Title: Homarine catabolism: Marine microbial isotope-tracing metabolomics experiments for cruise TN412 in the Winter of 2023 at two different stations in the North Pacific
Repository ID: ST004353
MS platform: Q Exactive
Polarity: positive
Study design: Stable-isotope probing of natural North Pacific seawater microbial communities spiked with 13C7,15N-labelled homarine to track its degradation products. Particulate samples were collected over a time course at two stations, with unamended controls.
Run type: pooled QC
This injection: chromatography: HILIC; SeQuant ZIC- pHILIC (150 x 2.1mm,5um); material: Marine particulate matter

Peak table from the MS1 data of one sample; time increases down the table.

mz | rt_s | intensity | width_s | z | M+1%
128.954 | 1070 | 3.0e5 | 30 | - | -
60.058 | 1072 | 4.0e4 | 23 | - | -
137.984 | 1073 | 7.4e4 | 7 | - | -
94.046 | 1075 | 3.3e5 | 24 | - | -
136.950 | 1076 | 3.8e4 | 7 | - | -
75.056 | 1079 | 3.1e5 | 8 | - | -
239.964 | 1080 | 4.5e4 | 123 | - | -
85.077 | 1084 | 1.5e5 | 6 | - | -
94.546 | 1088 | 5.2e4 | 21 | - | -
112.051 | 1088 | 5.1e4 | 17 | - | -
112.062 | 1089 | 3.0e5 | 13 | - | -
83.061 | 1089 | 2.8e5 | 102 | - | -
72.081 | 1089 | 1.8e5 | 29 | - | -
159.022 | 1089 | 1.2e5 | 7 | - | -
70.066 | 1089 | 1.1e5 | 24 | - | -
85.052 | 1089 | 1.0e5 | 6 | - | -
96.056 | 1089 | 1.0e5 | 9 | - | -
113.046 | 1089 | 9.3e4 | 7 | - | -
69.045 | 1089 | 6.5e4 | 14 | - | -
127.073 | 1089 | 5.9e4 | 8 | - | -
111.067 | 1089 | 5.2e4 | 114 | - | -
245.096 | 1089 | 5.1e4 | 38 | - | -
97.051 | 1089 | 3.5e4 | 13 | - | -
229.073 | 1089 | 3.4e4 | 22 | - | -
88.076 | 1089 | 2.9e5 | 144 | - | -
100.076 | 1089 | 1.7e5 | 590 | - | -
212.074 | 1089 | 1.7e5 | 22 | 1 | 18
97.040 | 1089 | 1.2e5 | 15 | - | -
95.061 | 1089 | 1.1e5 | 15 | - | -
96.045 | 1089 | 1.1e5 | 13 | - | -
137.057 | 1089 | 6.4e4 | 6 | - | -
123.056 | 1089 | 6.4e4 | 19 | - | -
120.056 | 1089 | 5.3e4 | 10 | - | -
279.159 | 1089 | 5.1e4 | 37 | - | -
126.078 | 1089 | 3.3e4 | 15 | - | -
85.040 | 1089 | 3.1e4 | 13 | - | -
75.056 | 1090 | 3.2e5 | 15 | 1 | 4
107.071 | 1090 | 4.7e4 | 115 | - | -
137.984 | 1091 | 8.0e4 | 42 | - | -
95.050 | 1093 | 2.2e5 | 21 | - | -
